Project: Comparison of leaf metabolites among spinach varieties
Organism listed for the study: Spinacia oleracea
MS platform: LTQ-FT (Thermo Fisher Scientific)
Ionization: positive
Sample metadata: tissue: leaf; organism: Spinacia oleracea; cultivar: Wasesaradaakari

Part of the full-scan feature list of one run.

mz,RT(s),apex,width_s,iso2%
142.097,2349,1.4e4,19,-
381.035,2349,1.3e4,60,-
778.538,2349,9.5e3,11,-
540.600,2349,9.1e3,25,-
304.641,2349,8.1e3,154,-
377.041,2351,3.9e4,9,-
338.341,2351,1.3e4,25,-
198.185,2351,6.8e3,46,-
551.351,2353,8.6e3,13,-
693.449,2355,5.5e3,17,-
730.537,2355,4.9e3,9,-
377.031,2355,4.7e3,17,-
740.541,2357,6.4e3,29,-
817.496,2357,5.3e3,12,-
379.038,2359,3.4e4,56,-
253.086,2359,2.5e4,10,-
249.206,2359,1.0e4,14,-
280.248,2359,7.5e3,52,-
818.411,2359,7.0e3,27,-
347.076,2359,6.8e3,48,-
742.538,2361,7.9e3,31,-
540.934,2361,5.4e3,37,-
376.032,2363,2.6e4,18,-
756.537,2363,2.0e4,100,-
378.031,2363,1.7e4,14,-
1495.755,2363,1.2e4,32,-
143.118,2363,7.4e3,53,-
378.269,2363,5.2e3,63,-
782.535,2363,3.8e3,14,-
377.041,2365,4.2e4,16,-
1102.568,2367,4.4e4,12,-
756.523,2367,3.2e4,272,-
1103.320,2367,2.8e4,12,-
1469.754,2367,2.4e4,10,-
1470.422,2367,2.1e4,12,-
1470.090,2367,1.6e4,12,-
843.454,2367,1.3e4,16,-
758.528,2367,6.3e3,35,-
1102.317,2369,2.2e4,14,-
142.097,2369,1.6e4,16,-
236.184,2371,3.6e4,23,-
253.086,2371,2.0e4,14,-
759.563,2371,1.2e4,31,-
378.780,2371,6.8e3,89,-
638.439,2373,1.3e4,30,-
143.118,2373,7.2e3,28,-
188.019,2373,6.5e3,27,-
916.607,2373,6.1e3,29,-
378.284,2373,5.2e3,12,-
757.573,2375,1.3e4,62,-
1365.827,2375,6.0e3,25,-
744.553,2375,5.5e3,18,-
188.017,2377,5.2e3,10,-
380.023,2377,5.2e3,99,-
249.206,2379,1.2e4,26,-
745.501,2379,7.7e3,76,-
377.041,2381,3.7e4,18,-
740.540,2381,5.9e3,17,-
672.416,2382,2.6e4,9,-
655.389,2382,2.3e4,10,-
1125.684,2382,8.9e3,18,-
756.494,2382,3.8e3,11,-
236.184,2384,3.4e4,27,-
397.754,2384,7.8e3,16,-
378.271,2384,6.0e3,70,-
339.345,2386,8.0e3,16,-
693.449,2386,7.8e3,22,-
142.097,2388,2.0e4,27,-
439.357,2388,1.4e4,31,-
723.517,2388,1.2e4,37,-
378.030,2390,2.0e4,18,-
854.576,2390,1.3e4,30,-
1495.759,2390,1.0e4,38,-
794.404,2390,7.6e3,18,-
810.399,2393,2.1e4,62,-
609.264,2393,2.0e4,83,-
235.182,2393,1.8e4,14,-
188.019,2393,7.3e3,25,-
377.032,2393,6.2e3,12,-
793.400,2395,2.1e4,18,-
755.542,2397,7.0e3,11,-
280.248,2398,6.9e3,31,-
758.575,2398,6.7e3,23,-
378.271,2398,5.1e3,20,-
188.019,2400,8.9e3,9,-
835.543,2400,8.7e3,31,-
541.616,2400,7.6e3,18,-
757.587,2400,6.1e3,29,-
236.184,2402,3.0e4,15,-
327.271,2402,5.1e3,9,-
394.341,2404,7.1e3,22,-
338.341,2406,4.3e4,22,-
376.042,2406,2.4e4,22,-
785.589,2406,1.2e4,66,-
378.278,2406,1.2e4,169,-
933.635,2406,1.2e4,28,-
728.522,2406,9.4e3,37,-
391.284,2406,6.2e3,16,-
1073.590,2408,1.3e4,36,-
726.359,2408,1.2e4,58,-
753.551,2408,1.2e4,144,-
1103.702,2408,7.7e3,38,-
142.097,2409,1.7e4,9,-
610.212,2409,7.4e3,12,-
380.041,2409,5.9e3,13,-
446.253,2411,3.6e4,7,-
397.754,2411,8.4e3,32,-
740.543,2411,5.9e3,19,-
338.342,2414,4.5e4,8,-
934.545,2414,2.9e4,8,-
516.295,2414,2.2e4,11,-
415.201,2414,1.3e4,10,-
432.245,2414,1.2e4,8,-
394.330,2414,9.8e3,37,-
781.588,2414,4.4e3,11,-
649.385,2416,4.1e4,11,-
266.232,2416,3.3e4,27,-
1170.759,2416,3.0e4,10,-
502.280,2416,2.6e4,10,-
867.372,2416,2.6e4,10,-
541.281,2416,2.2e4,144,-
376.031,2416,1.5e4,13,-
453.167,2416,1.3e4,11,-
299.149,2416,1.2e4,6,-
520.347,2416,1.2e4,13,-
520.329,2416,1.1e4,10,-
792.202,2416,5.3e3,13,-
1194.759,2418,2.1e4,11,-
1140.655,2418,1.8e4,45,-
794.236,2418,1.8e4,10,-
460.269,2418,1.6e4,11,-
790.226,2418,8.1e3,8,-
520.354,2418,5.3e3,10,-
378.284,2418,5.3e3,28,-
837.549,2419,2.6e4,218,-
235.182,2419,1.7e4,11,-
609.263,2419,1.7e4,24,-
390.278,2422,1.0e4,22,-
249.206,2424,1.7e4,74,-
1073.839,2424,1.5e4,70,-
693.449,2424,1.1e4,15,-
876.560,2424,6.5e3,12,-
711.495,2426,1.2e4,81,-
551.351,2426,1.0e4,23,-
811.381,2426,7.6e3,15,-
758.531,2426,6.3e3,31,-
189.018,2426,5.5e3,22,-
757.573,2428,1.7e4,43,-
142.097,2428,1.3e4,9,-
380.023,2428,4.0e3,13,-
838.553,2429,1.4e4,112,-
304.641,2429,9.5e3,82,-
643.587,2429,5.9e3,27,-
1123.589,2429,4.7e3,9,-
236.184,2431,3.7e4,12,-
1103.704,2433,7.6e3,29,-
188.019,2433,7.4e3,20,-
347.076,2433,6.4e3,40,-
810.433,2435,1.0e4,48,-
756.600,2435,4.6e3,10,-
812.419,2436,7.4e3,48,-
817.476,2436,4.4e3,15,-
740.541,2441,5.3e3,8,-
876.561,2441,5.2e3,7,-
784.476,2443,1.3e4,47,-
1073.589,2443,1.0e4,12,-
784.571,2443,6.8e3,8,-
724.521,2443,6.4e3,13,-
142.097,2445,1.8e4,43,-
280.248,2445,6.4e3,12,-
551.352,2446,7.2e3,19,-
142.098,2448,2.0e4,10,-
731.541,2448,8.3e3,17,-
280.248,2448,6.6e3,15,-
378.283,2448,5.1e3,19,-
747.517,2450,1.4e4,30,-
591.498,2450,1.3e4,45,-
390.780,2450,1.3e4,25,-
397.754,2450,7.6e3,19,-
378.271,2450,5.1e3,30,-
915.604,2451,1.1e4,28,-
778.555,2451,6.8e3,7,-
1431.784,2453,9.2e3,22,-
361.092,2453,5.7e3,13,-
377.047,2453,5.2e3,16,-
1074.090,2455,1.5e4,10,-
810.347,2455,4.4e3,13,-
188.019,2458,8.5e3,33,-
540.932,2458,4.2e3,13,-
1119.660,2458,3.9e3,11,-
266.232,2460,2.8e4,18,-
932.631,2460,2.6e4,180,-
609.264,2460,2.0e4,51,-
376.031,2460,1.8e4,73,-
855.502,2460,9.2e3,73,-
724.520,2460,6.2e3,29,-
612.208,2461,1.2e4,42,-
520.347,2461,9.6e3,18,-
390.278,2463,3.2e4,38,-
755.541,2463,7.8e3,32,-
353.268,2464,1.2e4,10,-
1123.592,2464,8.3e3,13,-
540.599,2466,8.1e3,85,-
224.186,2466,6.8e3,19,-
236.184,2468,3.5e4,19,-
376.042,2468,2.1e4,29,-
1133.742,2468,1.4e4,39,-
470.357,2468,1.3e4,37,-
1160.995,2468,1.3e4,8,-
693.448,2468,1.1e4,14,-
810.934,2468,8.5e3,14,-
260.189,2468,7.6e3,17,-
515.309,2468,7.2e3,11,-
780.479,2468,6.5e3,19,-
610.301,2468,6.1e3,11,-
1160.662,2469,1.8e4,25,-
843.455,2469,1.3e4,56,-
1159.658,2469,1.0e4,25,-
260.183,2469,7.9e3,24,-
728.523,2469,5.2e3,13,-
249.206,2471,1.6e4,35,-
432.756,2471,6.8e3,8,-
782.589,2471,6.7e3,42,-
189.018,2471,5.4e3,16,-
1139.652,2472,2.0e4,97,-
1364.831,2472,8.1e3,17,-
540.620,2474,7.3e3,17,-
390.762,2474,4.4e3,16,-
390.278,2475,4.2e4,21,-
754.538,2475,1.9e4,111,-
1390.833,2475,6.8e3,11,-
1159.994,2477,2.3e4,33,-
260.187,2477,6.8e3,11,-
266.232,2479,2.8e4,82,-
338.334,2479,8.2e3,31,-
380.036,2479,6.5e3,11,-
778.523,2483,2.9e4,27,-
142.097,2483,1.7e4,9,-
1495.758,2483,1.3e4,73,-
610.211,2483,6.5e3,48,-
758.575,2483,5.6e3,6,-
409.754,2485,1.6e4,25,-
585.407,2485,7.7e3,12,-
643.587,2486,6.4e3,16,-
389.269,2488,9.5e3,14,-
1200.693,2489,9.7e3,20,-
784.568,2489,6.3e3,29,-
260.177,2489,5.3e3,14,-
599.410,2491,2.7e4,12,-
236.184,2491,2.4e4,13,-
291.704,2491,2.3e4,12,-
142.097,2491,1.8e4,12,-
780.477,2491,9.4e3,10,-
780.464,2491,7.8e3,25,-
260.183,2491,7.4e3,7,-
292.210,2492,2.7e4,13,-
291.710,2492,2.0e4,12,-
818.414,2492,8.5e3,7,-
291.712,2494,2.0e4,12,-
591.498,2495,1.2e4,14,-
622.275,2495,9.7e3,12,-
188.019,2495,8.8e3,17,-
781.605,2495,7.9e3,31,-
810.434,2495,6.6e3,12,-
235.183,2495,5.8e3,15,-
394.324,2496,1.4e4,10,-
390.787,2496,9.4e3,13,-
143.118,2496,7.5e3,12,-
758.531,2496,7.1e3,19,-
236.184,2498,3.7e4,15,-
260.189,2498,8.4e3,21,-
394.320,2498,8.1e3,15,-
778.587,2498,5.2e3,9,-
610.268,2498,5.0e3,25,-
410.256,2499,1.3e4,13,-
389.269,2501,1.3e4,27,-
339.345,2502,3.2e4,96,-
253.086,2502,1.5e4,38,-
610.212,2502,5.9e3,17,-
779.479,2504,7.1e3,18,-
1364.826,2505,1.2e4,12,-
843.455,2505,1.0e4,14,-
730.538,2508,2.7e4,118,-
1233.839,2508,1.4e4,9,-
260.177,2508,7.1e3,35,-
376.043,2510,1.9e4,11,-
389.772,2510,8.1e3,21,-
338.346,2511,8.5e3,9,-
784.568,2511,6.8e3,20,-
811.920,2513,1.9e4,50,-
740.523,2513,8.6e3,12,-
254.175,2514,1.8e4,14,-
744.554,2514,1.4e4,23,-
731.542,2514,1.3e4,56,-
1200.692,2514,1.1e4,42,-
409.754,2516,2.5e4,37,-
799.528,2516,1.1e4,11,-
338.336,2516,7.0e3,29,-
838.553,2519,1.1e4,30,-
782.499,2519,7.2e3,18,-
743.542,2520,8.9e3,15,-
810.935,2520,6.8e3,12,-
260.183,2522,8.8e3,24,-
715.511,2524,2.7e4,105,-
1495.767,2524,1.5e4,21,-
390.260,2524,8.5e3,48,-
954.641,2524,5.8e3,17,-
235.179,2525,2.0e4,18,-
389.771,2525,1.5e4,8,-
1103.702,2527,1.1e4,9,-
260.182,2527,8.2e3,31,-
380.025,2527,5.6e3,12,-
390.260,2528,1.1e4,48,-
1201.188,2528,1.1e4,30,-
338.347,2530,9.5e3,24,-
757.573,2531,1.1e4,12,-
711.496,2531,1.1e4,18,-
260.179,2531,9.1e3,23,-
389.271,2533,2.6e4,29,-
408.746,2533,1.2e4,35,-
781.480,2533,9.5e3,45,-
818.510,2533,8.8e3,23,-
1140.658,2534,1.5e4,102,-
783.549,2534,1.1e4,19,-
811.381,2534,7.3e3,16,-
338.336,2534,7.3e3,24,-
142.097,2536,1.9e4,45,-
235.179,2536,1.9e4,13,-
389.765,2536,1.2e4,26,-
389.773,2537,1.4e4,13,-
394.335,2537,1.2e4,13,-
1495.758,2537,1.2e4,9,-
376.031,2540,2.2e4,48,-
390.286,2540,1.9e4,21,-
378.028,2540,1.4e4,30,-
1390.837,2540,1.4e4,33,-
188.019,2540,1.3e4,22,-
410.256,2540,1.2e4,9,-
780.452,2540,1.0e4,10,-
955.574,2540,5.6e3,10,-
610.267,2542,7.4e3,15,-
390.761,2543,4.5e3,9,-
778.459,2544,8.8e3,13,-
391.283,2544,8.1e3,9,-
142.097,2549,1.8e4,12,-
266.233,2550,2.7e4,42,-
783.526,2550,5.3e3,21,-
389.271,2552,3.0e4,21,-
390.285,2552,1.8e4,7,-
843.455,2552,1.1e4,21,-
104.160,2552,9.1e3,7,-
614.504,2552,6.4e3,15,-
376.042,2553,2.8e4,6,-
143.118,2553,7.3e3,19,-
714.482,2553,7.3e3,18,-
338.336,2553,4.4e3,15,-
236.184,2555,2.9e4,10,-
757.588,2555,6.6e3,21,-
389.251,2555,5.0e3,16,-
756.496,2558,6.4e3,15,-
780.407,2558,5.8e3,15,-
378.029,2559,1.8e4,31,-
260.189,2559,9.9e3,13,-
1386.814,2562,3.0e4,52,-
390.780,2562,2.9e4,62,-
376.030,2562,2.2e4,39,-
188.019,2562,1.1e4,19,-
780.453,2562,8.7e3,37,-
376.024,2562,6.9e3,21,-
380.025,2564,5.2e3,27,-
394.319,2565,1.6e4,19,-
778.620,2565,7.4e3,12,-
607.265,2567,1.5e4,21,-
142.097,2568,2.2e4,30,-
811.383,2568,6.4e3,18,-
390.260,2570,9.3e3,24,-
394.328,2571,1.2e4,13,-
378.046,2573,5.4e3,15,-
379.038,2574,4.0e4,79,-
954.594,2574,3.1e4,12,-
1389.834,2576,2.8e4,131,-
1495.760,2576,2.2e4,37,-
810.398,2576,1.4e4,10,-
610.269,2576,8.5e3,7,-
1119.727,2577,4.3e4,312,-
389.266,2577,1.0e4,12,-
878.548,2580,1.7e4,60,-
1390.839,2580,1.2e4,42,-
937.635,2583,8.9e3,10,-
390.780,2585,3.7e4,7,-
389.264,2585,2.0e4,120,-
780.455,2585,1.9e4,44,-
775.553,2585,1.4e4,15,-
968.631,2585,1.3e4,16,-
853.476,2585,8.9e3,10,-
1388.830,2586,3.3e4,144,-
390.286,2586,3.1e4,67,-
488.272,2588,4.3e4,70,-
249.206,2588,1.3e4,76,-
389.250,2588,8.7e3,13,-
